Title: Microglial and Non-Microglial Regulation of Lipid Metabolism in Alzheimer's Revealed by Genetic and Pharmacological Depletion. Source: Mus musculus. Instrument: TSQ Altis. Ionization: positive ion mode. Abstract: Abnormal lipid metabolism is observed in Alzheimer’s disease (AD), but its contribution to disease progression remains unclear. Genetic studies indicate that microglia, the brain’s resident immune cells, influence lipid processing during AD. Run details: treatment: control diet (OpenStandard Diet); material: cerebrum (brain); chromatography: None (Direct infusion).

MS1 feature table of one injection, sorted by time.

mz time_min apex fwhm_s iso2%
765.7 0.02 4.7e4 11 -
554.5 0.04 1.2e5 4 -
845.1 0.05 6.6e4 4 -
687.7 0.06 6.6e4 4 -
569.7 0.07 4.2e5 4 -
636.0 0.09 1.2e5 12 -
493.4 0.11 1.8e5 11 -
515.6 0.11 1.7e5 6 -
739.0 0.11 4.4e4 7 -
722.9 0.12 5.6e4 7 -
542.0 0.14 3.0e5 5 -
486.6 0.14 9.4e4 5 -
539.6 0.14 8.6e4 4 -
623.5 0.15 1.5e5 9 -
729.6 0.15 6.4e4 4 -
751.3 0.15 4.9e4 7 -
771.7 0.15 4.5e4 8 -
656.1 0.16 1.5e5 4 -
663.8 0.16 1.1e5 7 -
644.0 0.16 7.2e4 10 -
517.9 0.17 4.8e5 7 -
490.5 0.17 1.7e5 8 -
536.7 0.17 1.0e5 4 -
695.4 0.17 8.2e4 7 -
686.7 0.17 5.8e4 6 -
827.3 0.17 5.7e4 5 -
715.8 0.17 5.7e4 6 -
575.7 0.19 1.5e6 9 -
692.0 0.20 1.1e5 11 -
545.2 0.21 6.3e4 4 -
800.1 0.21 3.5e4 5 -
637.1 0.22 1.8e5 4 -
707.1 0.22 7.1e4 8 -
725.9 0.22 3.6e4 5 -
527.0 0.23 1.7e5 4 -
